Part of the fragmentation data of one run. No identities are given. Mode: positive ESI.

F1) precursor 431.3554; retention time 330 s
166.0943   100 | 165.0909   100 | 167.0958   40 | 167.0704   33
164.1141   25 | 163.1112   21 | 403.3497   15 | 192.1085   15
178.0932   14 | 413.3682   14 | 206.1249   14 | 207.1280   14
205.1211   13 | 165.1166   13 | 189.1276   13 | 277.2083   12
220.1421   11 | 150.0989   11 | 177.0902   11 | 175.1114   10
191.1079   10 | 179.0985   10 | 149.0965   10 | 219.1382   9
151.0745   9 | 413.3431   9 | 176.1142   8 | 71.0873   8
57.0719   8 | 248.1765   7 | 318.2522   7 | 193.1178   7
361.3022   6 | 203.1302   6 | 137.0948   6 | 207.0997   6

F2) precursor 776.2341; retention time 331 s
776.2347   100 | 371.1021   50 | 355.0707   48 | 445.1212   28
429.0894   26 | 741.1956   22 | 281.0513   19 | 503.1086   18
341.0186   15 | 297.0825   8 | 223.0634   8 | 519.1396   7
184.0727   6 | 266.9992   6 | 299.0623   5 | 359.0284   4
717.4478   4 | 389.1128   4 | 415.0374   4 | 593.4561   4
285.0101   2 | 149.0440   2 | 185.0762   1 | 207.0314   1
221.0840   1 | 225.0434   1 | 147.0652   1 | 725.1703   1

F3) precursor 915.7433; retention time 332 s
469.3660   100 | 469.3303   53 | 915.7466   19 | 665.5143   5
652.4718   3 | 855.4848   2

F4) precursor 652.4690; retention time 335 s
652.4695   100 | 528.4766   16 | 325.2798   3 | 532.5283   2
146.9886   1 | 102.1297   1 | 184.0727   1

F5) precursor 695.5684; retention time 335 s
695.5707   100 | 636.4960   28 | 512.5032   17 | 580.5403   3
488.4763   2 | 482.4891   1 | 506.4970   1 | 280.2631   1

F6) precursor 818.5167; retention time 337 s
818.5136   100 | 759.4403   19 | 219.1750   13 | 184.0730   3
635.4493   3 | 731.5497   2 | 203.1422   2 | 759.5142   1
162.9540   1 | 815.8959   1 | 788.5241   1 | 776.5154   1
179.1043   1 | 800.5892   1

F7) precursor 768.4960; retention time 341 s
768.4968   100 | 709.4222   23 | 184.0729   12 | 162.9548   2
585.4344   2 | 766.0190   1 | 709.4987   1 | 627.5298   1
766.0507   1 | 766.0778   1 | 547.4667   1 | 752.5179   1

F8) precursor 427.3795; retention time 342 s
185.1170   100 | 427.3738   61 | 315.2531   31 | 203.1264   24
139.1097   20 | 297.2424   10 | 165.0897   9 | 121.1018   8
71.0859   7 | 410.4051   5 | 57.0717   5 | 399.3599   4
149.0937   3 | 187.1450   3 | 324.3281   2 | 177.0931   2
69.0720   2 | 262.9760   2 | 107.0853   2 | 97.1020   2

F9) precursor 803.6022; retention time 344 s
219.1741   100 | 744.4688   92 | 620.4749   87 | 220.1776   77
786.5355   23 | 221.1809   19 | 184.0725   14 | 619.4719   13
598.4943   8 | 743.4644   7 | 146.9811   5 | 800.9655   4

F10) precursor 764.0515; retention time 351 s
184.0733   100 | 764.0518   77 | 725.5579   65 | 734.0424   47
726.5611   35 | 666.4820   26 | 623.5037   19 | 667.4893   18
542.4933   16 | 579.5324   15 | 734.5433   14 | 704.5097   11
444.2202   9 | 543.4951   9 | 125.0011   8 | 743.4550   6
668.4898   6 | 742.4681   5 | 682.4380   5 | 733.5365   4
619.4728   4 | 544.4919   4 | 520.5137   4 | 705.0029   4
86.0980   4 | 727.5709   4 | 502.4995   4 | 503.2939   3
462.2246   3 | 146.9800   3 | 578.5273   3 | 504.3023   2
473.7903   2 | 166.0612   2 | 622.4902   2 | 264.2680   2

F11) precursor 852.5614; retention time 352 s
852.5547   100 | 669.4861   20 | 793.4781   18 | 834.5986   9
184.0732   5 | 647.5106   2 | 794.5693   1 | 645.4442   1
627.5439   1 | 849.8178   1 | 146.9826   1 | 822.5103   1
526.3344   1

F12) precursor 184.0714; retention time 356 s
184.0733   100 | 124.9998   40 | 86.0973   21 | 98.9845   15
71.0741   7 | 60.0825   4 | 166.0621   3 | 80.9747   3
56.0524   2 | 104.1069   2 | 58.0675   1

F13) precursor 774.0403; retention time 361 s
774.0480   100 | 184.0716   15 | 502.3288   6 | 526.3320   5
623.5060   4 | 520.5088   4 | 745.0025   3 | 682.4496   3
633.9294   2 | 621.9278   2 | 524.3137   2 | 756.5488   2
715.4700   2 | 744.5108   2 | 652.4346   2 | 504.3446   2
688.2675   2 | 708.4687   1 | 502.4913   1 | 585.4874   1
521.5174   1 | 772.0533   1 | 766.5352   1 | 622.4233   1
392.2915   1 | 591.4664   1 | 383.2560   1 | 390.2762   1
632.9194   1 | 462.8009   1 | 339.2881   1 | 622.9257   1
591.4952   1 | 527.3332   1 | 744.5591   1 | 86.0963   1

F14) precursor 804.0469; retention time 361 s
745.4807   100 | 621.4871   78 | 599.5056   18 | 146.9809   11
801.9648   5 | 184.0726   4 | 465.2391   3

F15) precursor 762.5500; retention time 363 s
762.5492   100 | 184.0720   17 | 621.4850   15 | 703.4709   7
719.4601   7 | 599.5029   4 | 502.3261   3 | 573.4904   3
164.0070   2 | 579.4979   2 | 704.5723   2 | 574.4963   1
756.5460   1 | 653.4379   1 | 682.4471   1 | 622.4303   1
124.9970   1 | 579.4718   1 | 503.3337   1 | 528.5251   1
457.2208   1 | 478.3271   1 | 146.9801   1 | 652.4349   1
86.1032   1 | 476.3138   1 | 639.4922   1 | 760.1784   1
735.5861   1 | 443.2587   1 | 447.2496   1

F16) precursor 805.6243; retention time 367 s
746.4822   100 | 622.4891   88 | 184.0730   86 | 600.5067   16
621.4860   13 | 146.9810   10 | 745.4811   8

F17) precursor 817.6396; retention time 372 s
817.6427   100 | 806.5689   32 | 184.0728   26 | 746.5682   7
807.5679   5 | 86.0972   4 | 645.4842   4 | 769.4803   3
550.3283   3 | 124.9999   2 | 198.0885   2 | 623.4994   1
770.4823   1 | 185.0746   1 | 496.3419   1 | 478.3276   1
646.4960   1 | 623.5220   1

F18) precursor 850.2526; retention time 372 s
850.2520   100 | 355.0697   50 | 371.1022   36 | 445.1197   20
429.0884   19 | 815.2130   15 | 341.0182   11 | 281.0499   9
503.1087   5 | 184.0729   5 | 266.9996   5 | 223.0629   4
297.0811   4 | 519.1385   4 | 359.0257   3 | 577.1246   3
285.0134   3 | 299.0625   3 | 221.0841   2 | 415.0370   2
832.5789   2 | 799.1783   2 | 785.4586   2 | 593.1548   2
489.0660   1 | 847.5490   1

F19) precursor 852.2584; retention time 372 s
852.2507   100 | 355.0709   23 | 357.0690   17 | 817.2137   17
371.1015   14 | 447.1204   12 | 373.0999   10 | 446.1198   10
356.0702   10 | 445.1206   8 | 372.1036   8 | 431.0891   8
429.0882   6 | 281.0511   6 | 430.0891   6 | 223.0633   5
341.0193   5 | 283.0475   3 | 343.0139   3 | 184.0736   3
521.1390   3 | 503.1102   3 | 505.1062   3 | 266.9981   3
504.1086   3 | 359.0269   2 | 297.0822   2 | 342.0181   2
577.1254   2 | 268.9972   2 | 282.0513   2 | 794.5786   1
299.0702   1 | 149.0447   1 | 221.0813   1 | 285.0121   1

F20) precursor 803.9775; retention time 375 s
621.4861   100 | 745.4794   97 | 599.5040   9 | 146.9815   6
184.0735   6 | 489.2369   3 | 313.2738   2 | 801.9509   2

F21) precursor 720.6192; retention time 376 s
184.0730   100 | 185.0758   19 | 186.0770   15 | 124.9992   2
187.0802   2 | 702.5917   2

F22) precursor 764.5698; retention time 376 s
623.5048   100 | 579.5353   14 | 184.0729   4

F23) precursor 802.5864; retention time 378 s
802.5951   100 | 184.0726   22 | 526.3286   2 | 478.3242   2
674.4326   2 | 528.3307   1 | 479.3302   1 | 502.3277   1
185.0759   1 | 219.1741   1 | 480.3383   1 | 798.5352   1
527.3317   1 | 784.5844   1

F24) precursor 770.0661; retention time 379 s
581.5420   100 | 184.0728   63 | 580.5387   41 | 758.5716   26
759.5750   24 | 579.5347   16 | 770.0574   9 | 753.5544   8
721.4789   4 | 722.4814   4 | 502.3304   3 | 598.4897   3
597.4849   3 | 124.9999   2 | 760.5731   2

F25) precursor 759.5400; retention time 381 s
184.0729   100 | 185.0748   30 | 757.1328   12 | 124.9999   8
184.9571   7 | 86.0979   4 | 497.3437   3

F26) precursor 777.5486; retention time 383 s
777.5461   100 | 502.3309   16 | 478.3299   14 | 575.5049   8
649.4256   6 | 649.9235   2 | 737.4399   2 | 664.2692   2
503.3359   2 | 637.4230   2 | 184.0726   2 | 479.3353   2
478.2619   2 | 576.5071   1 | 490.2963   1 | 443.2537   1
772.5171   1 | 502.2605   1 | 509.3069   1 | 579.5380   1
775.0474   1 | 665.2732   1 | 761.4561   1 | 637.9255   1
362.1751   1 | 521.3047   1 | 738.4542   1 | 605.5557   1

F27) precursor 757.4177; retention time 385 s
184.0727   100 | 185.0758   5 | 124.9986   2

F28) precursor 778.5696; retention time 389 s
778.5758   100 | 637.5212   32 | 184.0725   21 | 579.5369   18
595.4680   1 | 185.0746   1

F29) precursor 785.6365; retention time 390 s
184.0728   100 | 185.0749   38 | 783.0627   11 | 124.9999   7
86.0974   3 | 184.9574   3

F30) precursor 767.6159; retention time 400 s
184.0737   100 | 626.5251   35 | 185.0765   20 | 765.1077   3
527.3345   3 | 125.0001   3 | 625.5210   2

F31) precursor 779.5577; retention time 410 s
779.5609   100 | 504.3459   10 | 478.3290   9 | 720.5320   8
596.5369   5 | 577.5212   4 | 651.4402   4 | 607.5681   2
739.4609   2 | 638.5489   1 | 578.5211   1 | 505.3500   1
651.9442   1 | 666.2876   1 | 638.4333   1 | 479.3346   1
184.0733   1 | 772.5126   1 | 640.2719   1 | 389.2997   1
504.2749   1 | 445.2702   1

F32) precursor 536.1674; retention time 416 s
536.1654   100 | 281.0521   84 | 503.1080   34 | 415.0371   28
519.1404   25 | 299.0633   19 | 326.9691   12 | 147.0653   11
341.0161   7 | 221.0851   6 | 344.9786   6 | 248.9858   5
265.0153   4 | 359.0315   4 | 149.0430   3 | 207.0335   2

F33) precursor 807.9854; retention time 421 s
749.5104   100 | 625.5167   79 | 184.0728   20 | 603.5348   18
146.9814   10 | 805.9773   4 | 465.2379   2

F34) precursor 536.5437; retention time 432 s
265.2718   100 | 266.2754   52 | 264.2685   52 | 518.5212   24
283.2831   14 | 253.2716   11 | 284.2857   8 | 506.5194   7
282.2793   7 | 252.2688   6 | 254.2758   5 | 271.2833   3

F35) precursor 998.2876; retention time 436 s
998.2914   100 | 371.1023   23 | 355.0702   20 | 429.0892   16
445.1220   15 | 963.2565   12 | 503.1091   9 | 281.0511   6
341.0176   5 | 519.1381   3 | 359.0273   2 | 184.0742   2
741.1963   2 | 299.0612   2 | 981.5726   2 | 297.0847   1
415.0391   1 | 267.0014   1 | 223.0630   1 | 651.1481   1
995.0807   1 | 221.0836   1 | 725.1678   1 | 285.0102   1
577.1267   1 | 834.6018   1 | 778.6149   1 | 667.1847   1
373.0830   1 | 800.6249   1 | 369.1218   1 | 947.2367   1
295.1017   1 | 995.0989   1 | 593.1561   1 | 815.6367   1

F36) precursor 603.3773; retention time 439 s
585.5841   100 | 81.0755   19 | 335.1723   10 | 163.1510   7
137.1321   6 | 95.0838   5 | 67.0561   4

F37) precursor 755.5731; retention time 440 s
755.5703   100 | 614.5576   26 | 362.2757   12 | 363.2803   10
394.2979   8 | 393.2970   8 | 364.2815   7 | 361.2750   5
395.3002   4 | 392.2922   3 | 737.5582   2 | 613.5428   1
613.5619   1 | 612.5428   1 | 468.3382   1 | 203.1775   1
338.2777   1 | 296.3234   1 | 580.5344   1 | 119.0842   1
184.0711   1 | 487.2906   1 | 135.1098   1 | 308.3092   1
579.5312   1 | 486.2867   1 | 295.3200   1 | 204.1836   1
121.1012   1 | 117.0703   1 | 343.1934   1 | 363.3068   1
337.2734   1

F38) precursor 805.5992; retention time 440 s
598.5502   100 | 664.5714   92 | 622.4950   71 | 746.4867   60
389.3056   59 | 390.3058   53 | 722.5431   52 | 184.0719   49
581.5431   44 | 663.5620   42 | 503.8463   35 | 417.2998   33
579.5408   32 | 776.5936   23 | 492.3447   23 | 747.6149   17
740.5391   17 | 388.3041   16 | 387.2825   16 | 670.9844   16
664.6312   16 | 602.5879   15 | 504.3433   14 | 185.0701   12
803.6370   12 | 185.0890   8 | 775.5901   6 | 776.0422   6
603.5826   5

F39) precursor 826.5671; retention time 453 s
184.0728   100 | 826.5716   38 | 767.4988   25 | 185.0761   9
767.5782   3 | 162.9552   2 | 643.5879   2 | 808.6801   2

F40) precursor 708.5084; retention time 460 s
708.5148   100 | 663.4562   56 | 607.3931   30 | 495.2671   20
551.3297   17 | 667.2386   5 | 439.2039   4 | 575.5024   3
88.1105   2 | 184.0724   2

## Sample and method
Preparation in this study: Serum lipid extraction.
Run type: pooled QC
Method: LC-QTOF positive mode
Study: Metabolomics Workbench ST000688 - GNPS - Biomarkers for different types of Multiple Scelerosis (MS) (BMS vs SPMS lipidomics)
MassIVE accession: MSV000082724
